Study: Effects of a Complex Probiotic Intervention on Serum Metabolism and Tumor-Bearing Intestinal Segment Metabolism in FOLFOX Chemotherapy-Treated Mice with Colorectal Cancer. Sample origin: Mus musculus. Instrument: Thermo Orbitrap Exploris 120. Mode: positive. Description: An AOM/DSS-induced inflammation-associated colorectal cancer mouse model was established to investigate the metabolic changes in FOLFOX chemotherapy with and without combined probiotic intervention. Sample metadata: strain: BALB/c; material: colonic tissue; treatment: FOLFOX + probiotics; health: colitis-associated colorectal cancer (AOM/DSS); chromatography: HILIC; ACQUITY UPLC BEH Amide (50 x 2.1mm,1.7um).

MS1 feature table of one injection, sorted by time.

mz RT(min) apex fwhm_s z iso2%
85.076 2.50 1.6e6 11 - -
146.165 2.50 1.2e6 11 - -
128.095 2.50 9.2e5 9 - -
320.175 2.50 4.6e5 3 - -
192.102 2.50 4.5e5 5 - -
215.139 2.50 4.5e5 5 - -
227.103 2.50 4.4e5 28 - -
314.207 2.50 4.2e5 3 - -
156.149 2.50 3.0e5 19 - -
192.123 2.50 2.9e5 33 - -
238.141 2.50 2.7e5 7 - -
114.091 2.50 2.7e5 11 - -
560.308 2.50 2.5e5 9 - -
156.077 2.50 2.0e5 7 - -
335.128 2.51 1.1e6 3 - -
379.171 2.51 4.1e5 3 - -
337.140 2.51 4.1e5 4 - -
426.029 2.51 3.2e5 3 - -
360.177 2.51 3.1e5 3 - -
228.027 2.51 3.1e5 9 - -
258.054 2.51 2.6e5 7 - -
319.151 2.51 2.5e5 4 - -
358.036 2.51 2.4e5 3 - -
341.193 2.51 2.1e5 3 - -
175.119 2.53 2.9e6 7 1 -
189.123 2.53 2.8e6 3 1 -
223.108 2.53 1.4e6 3 - -
294.145 2.53 1.4e6 3 - -
133.099 2.53 1.2e6 3 - -
233.152 2.53 1.1e6 3 - -
255.119 2.53 1.1e6 5 - -
444.318 2.53 1.0e6 2 - -
342.170 2.53 9.6e5 3 - -
198.974 2.53 9.0e5 4 - -
170.060 2.53 8.9e5 3 - -
345.187 2.53 8.4e5 3 1 -
159.092 2.53 8.3e5 3 - -
173.081 2.53 7.7e5 3 - -
326.193 2.53 6.9e5 3 - -
450.244 2.53 5.5e5 3 - -
416.261 2.53 4.9e5 2 - -
126.990 2.53 4.8e5 7 - -
252.102 2.53 4.8e5 5 - -
85.028 2.53 4.6e5 3 - -
248.042 2.53 4.5e5 4 - -
332.101 2.53 4.4e5 3 - -
241.093 2.53 4.3e5 7 - -
271.097 2.53 4.2e5 4 - -
230.070 2.53 4.2e5 5 - -
214.948 2.53 4.1e5 4 - -
173.128 2.53 4.0e5 3 - -
304.044 2.53 3.8e5 7 - -
85.030 2.53 3.7e5 3 - -
244.001 2.53 3.6e5 6 - -
384.395 2.53 3.6e5 3 - -
236.124 2.53 3.4e5 5 - -
162.055 2.53 3.1e5 8 - -
147.113 2.53 3.0e5 7 - -
815.693 2.53 2.9e5 7 - -
249.061 2.53 2.8e5 3 - -
144.081 2.53 2.7e5 3 - -
419.279 2.53 2.4e5 3 - -
313.037 2.53 2.2e5 6 - -
258.137 2.53 2.0e5 3 - -
192.065 2.54 2.3e6 3 - -
274.212 2.54 1.5e6 5 - -
146.060 2.54 1.2e6 3 - -
290.196 2.54 8.6e5 2 - -
320.127 2.54 7.8e5 3 - -
214.092 2.54 7.1e5 5 - -
74.071 2.54 6.6e5 12 - -
264.126 2.54 6.3e5 3 - -
125.107 2.54 5.9e5 5 - -
112.062 2.54 5.8e5 7 - -
176.066 2.54 5.3e5 4 - -
254.136 2.54 4.9e5 3 - -
446.203 2.54 4.5e5 3 - -
174.055 2.54 4.4e5 3 - -
374.139 2.54 3.9e5 3 - -
198.160 2.54 3.3e5 5 - -
279.049 2.54 3.1e5 5 - -
134.114 2.54 2.9e5 3 - -
256.119 2.54 2.8e5 3 - -
136.118 2.54 2.7e5 3 - -
227.042 2.54 2.6e5 7 - -
633.357 2.54 2.6e5 3 - -
270.109 2.54 2.6e5 6 - -
87.093 2.54 2.4e5 3 - -
94.065 2.54 2.3e5 3 - -
250.038 2.54 2.2e5 5 - -
266.088 2.54 2.0e5 7 - -
291.119 2.54 1.9e5 3 - -
202.107 2.55 2.2e6 3 - -
142.134 2.55 1.7e6 5 1 -
144.113 2.55 1.3e6 12 - -
258.073 2.55 9.9e5 3 - -
403.143 2.55 6.0e5 3 - -
225.123 2.55 5.1e5 9 - -
231.091 2.55 4.4e5 5 - -
82.065 2.55 3.6e5 10 - -
